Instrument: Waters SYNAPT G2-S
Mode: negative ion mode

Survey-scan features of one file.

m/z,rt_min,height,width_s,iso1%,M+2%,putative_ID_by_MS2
543.270,6.32,2.1e4,29,-,-,
235.095,6.32,1.8e4,16,-,-,
445.190,6.32,1.6e4,20,-,-,
273.171,6.32,5.9e3,37,-,-,
475.217,6.32,4.9e3,32,-,-,
415.160,6.32,4.0e3,16,-,-,
487.218,6.32,3.3e3,29,-,-,
405.175,6.32,2.8e3,36,-,-,
352.086,6.40,9.0e5,13,-,-,C16H18NO6S-
511.253,6.40,3.2e4,17,25,-,
327.144,6.40,2.7e4,20,15,-,
483.258,6.40,1.9e4,17,-,-,
377.218,6.40,6.6e3,29,21,-,
415.232,6.40,4.7e3,46,-,-,
271.121,6.40,4.6e3,34,-,-,
295.166,6.40,4.5e3,29,-,-,
481.243,6.46,5.8e5,13,23,-,C25H37O9-
341.124,6.46,3.1e4,25,-,-,
549.230,6.46,2.2e4,17,-,-,
165.092,6.46,1.2e4,24,-,-,
477.233,6.46,9.9e3,17,-,-,
622.322,6.46,9.1e3,25,-,-,
269.139,6.46,6.6e3,17,-,-,
447.221,6.46,5.8e3,46,26,-,
359.171,6.46,3.9e3,22,-,-,
525.232,6.46,3.8e3,22,-,-,
295.154,6.46,3.4e3,24,-,-,
291.123,6.46,2.8e3,20,-,-,
469.171,6.46,2.6e3,33,-,-,
329.160,6.54,1.6e5,13,13,-,
429.175,6.54,2.7e4,13,20,-,
225.113,6.54,1.6e4,17,12,-,
383.152,6.54,1.3e4,17,-,-,
509.237,6.54,1.1e4,49,29,-,
397.147,6.54,8.7e3,24,-,-,
629.352,6.54,7.8e3,17,-,-,
477.213,6.54,7.5e3,29,-,-,
463.253,6.54,5.2e3,20,-,-,
403.196,6.54,5.2e3,33,32,-,
386.170,6.54,5.2e3,29,-,-,
417.176,6.54,4.8e3,17,-,-,
439.160,6.54,4.7e3,24,-,-,
523.216,6.54,3.9e3,17,43,-,
247.095,6.54,3.6e3,33,-,-,
531.278,6.54,3.0e3,34,-,-,
255.160,6.54,2.5e3,49,-,-,
374.162,6.54,2.5e3,25,-,-,
389.181,6.60,2.2e5,17,16,-,
343.139,6.60,1.8e5,17,14,3,
479.227,6.60,1.5e5,17,-,-,
369.173,6.60,1.1e5,17,-,-,
413.199,6.60,1.0e5,29,-,-,
411.201,6.60,8.6e4,17,19,-,
175.025,6.60,4.7e4,20,7,-,
429.211,6.60,3.7e4,17,23,-,
113.024,6.60,3.5e4,20,6,-,
167.108,6.60,2.6e4,17,-,-,
271.155,6.60,2.2e4,29,-,-,
709.266,6.60,2.2e4,20,-,-,
687.284,6.60,2.2e4,17,-,-,
411.126,6.60,2.1e4,17,22,-,
523.253,6.60,1.4e4,25,-,-,
443.191,6.60,1.2e4,20,-,-,
411.163,6.60,1.2e4,17,-,-,
527.212,6.60,1.1e4,25,-,-,
505.264,6.60,1.0e4,20,-,-,
427.160,6.60,7.5e3,29,-,-,
371.170,6.60,7.1e3,17,-,-,
557.295,6.60,7.0e3,12,-,-,
495.258,6.60,6.2e3,70,34,-,
231.051,6.60,5.2e3,17,-,-,
547.215,6.60,5.0e3,20,-,-,
350.164,6.60,4.5e3,22,-,-,
695.286,6.60,4.1e3,17,-,-,
624.337,6.60,4.0e3,17,-,-,
267.123,6.60,3.6e3,13,-,-,
443.063,6.60,3.6e3,20,-,-,
533.294,6.60,3.0e3,20,-,-,
365.122,6.60,2.9e3,16,-,-,
485.237,6.60,2.8e3,61,-,-,
331.139,6.68,1.7e4,17,-,-,
300.127,6.68,1.0e4,12,-,-,
364.086,6.68,9.4e3,24,-,-,
437.179,6.68,7.3e3,20,20,-,
215.129,6.68,6.9e3,16,-,-,
643.368,6.68,6.6e3,24,-,-,
483.184,6.68,4.6e3,20,-,-,
567.277,6.68,4.0e3,24,-,-,
281.139,6.68,4.0e3,24,-,-,
367.211,6.68,3.9e3,24,-,-,
181.123,6.68,3.1e3,24,-,-,
419.190,6.68,2.7e3,33,-,-,
526.246,6.74,2.0e5,17,27,19,
415.196,6.74,3.4e4,24,19,-,
227.129,6.74,2.5e4,17,-,-,
527.284,6.74,2.1e4,17,28,-,
249.112,6.74,1.1e4,21,-,-,
532.311,6.74,1.0e4,25,-,-,
405.211,6.74,4.0e3,24,-,-,
495.183,6.74,3.3e3,33,-,-,
280.622,6.74,2.9e3,37,32,-,
379.212,6.74,2.5e3,24,-,-,
481.206,6.80,1.2e5,16,-,-,
435.222,6.80,8.6e4,24,20,-,
427.195,6.80,3.1e4,21,25,-,
413.216,6.80,1.2e4,29,-,-,
457.205,6.80,1.2e4,24,25,-,
592.347,6.80,9.6e3,29,-,-,
497.237,6.80,9.3e3,16,-,-,
459.222,6.80,7.7e3,46,24,-,
441.175,6.80,7.2e3,12,-,-,
515.284,6.80,4.4e3,21,-,-,
391.232,6.80,3.8e3,29,-,-,
232.059,6.80,3.5e3,29,-,-,
397.169,6.80,3.2e3,24,-,-,
331.176,6.88,5.8e6,13,-,-,C16H27O7-
509.274,6.88,3.9e4,17,27,-,
565.300,6.88,2.8e4,21,-,-,
313.165,6.88,1.6e4,17,-,-,
463.196,6.88,7.9e3,17,-,-,
405.249,6.88,5.3e3,17,-,-,
239.128,6.88,3.9e3,17,-,-,
297.181,6.88,3.6e3,29,-,-,
507.259,6.88,3.1e3,32,-,-,
251.164,6.88,2.9e3,21,-,-,
157.014,6.88,2.8e3,37,-,-,
339.180,6.88,2.7e3,25,-,-,
567.315,6.94,6.5e4,13,30,-,
463.232,6.94,4.4e4,17,25,-,
467.263,6.94,3.2e4,25,-,-,
461.238,6.94,2.9e4,22,23,-,
583.310,6.94,1.8e4,29,32,-,
495.222,6.94,1.5e4,17,-,-,
511.216,6.94,1.2e4,22,-,-,
624.337,6.94,1.0e4,29,-,-,
589.296,6.94,9.0e3,17,-,-,
401.216,6.94,6.6e3,17,-,-,
497.273,6.94,6.5e3,41,32,-,
483.220,6.94,4.6e3,25,30,-,
491.226,6.94,4.4e3,17,-,-,
302.143,6.94,3.7e3,17,-,-,
531.220,6.94,2.9e3,29,-,-,
367.157,7.02,1.6e5,17,18,-,
469.225,7.02,8.8e4,17,24,10,
399.162,7.02,4.2e4,17,-,-,
391.196,7.02,2.8e4,17,19,-,
238.077,7.02,1.9e4,24,24,-,
511.288,7.02,1.6e4,17,29,-,
479.263,7.02,1.1e4,37,27,-,
251.127,7.02,9.2e3,17,-,-,
431.227,7.02,7.1e3,25,-,-,
287.611,7.02,4.9e3,20,36,-,
539.283,7.02,3.2e3,29,-,-,
239.077,7.02,3.1e3,24,-,-,
341.196,7.02,3.1e3,25,-,-,
211.134,7.02,2.7e3,29,-,-,
417.212,7.08,2.0e5,17,18,6,
528.262,7.08,1.2e5,13,27,-,C26H42NO8S-
345.155,7.08,9.8e4,17,-,-,
627.372,7.08,2.7e4,13,33,-,
193.035,7.08,2.4e4,17,-,-,
439.194,7.08,1.7e4,20,22,-,
550.244,7.08,1.6e4,25,32,-,
169.123,7.08,1.3e4,29,-,-,
625.355,7.08,9.3e3,29,-,-,
493.242,7.08,8.3e3,42,30,-,
553.299,7.08,3.6e3,20,-,-,
399.183,7.08,3.6e3,20,-,-,
241.144,7.08,3.5e3,29,-,-,
465.248,7.17,6.2e5,12,23,-,
378.101,7.17,1.6e5,16,17,-,C18H20NO6S-
533.235,7.17,4.7e4,20,27,-,
298.144,7.17,2.5e4,17,20,-,
487.253,7.17,2.1e4,16,26,-,
245.067,7.17,1.1e4,25,21,-,
601.222,7.17,6.3e3,12,-,-,
253.144,7.17,6.3e3,37,-,-,
499.289,7.17,5.9e3,24,29,-,
455.227,7.17,5.2e3,36,24,-,
343.175,7.17,2.7e3,20,-,-,
369.173,7.22,2.9e5,17,17,5,
448.305,7.22,5.0e4,24,-,-,C26H42NO5-
509.274,7.22,2.1e4,17,-,-,
607.346,7.22,1.2e4,17,43,-,
463.253,7.22,6.8e3,17,27,-,
516.290,7.22,5.4e3,20,52,-,
477.248,7.22,3.7e3,32,31,-,
304.158,7.22,3.1e3,25,-,-,
510.251,7.28,1.4e5,15,30,-,
471.241,7.28,7.3e4,25,24,9,
563.281,7.28,3.9e4,24,-,-,
224.061,7.28,3.2e4,29,20,-,
443.227,7.28,1.2e4,15,24,-,
419.227,7.28,6.2e3,32,33,73,
493.222,7.28,5.3e3,29,36,-,
225.061,7.28,5.0e3,29,23,-,
357.191,7.28,3.7e3,20,-,-,
351.162,7.28,3.2e3,29,22,-,
243.160,7.28,3.1e3,17,-,-,
383.188,7.28,2.8e3,15,-,-,
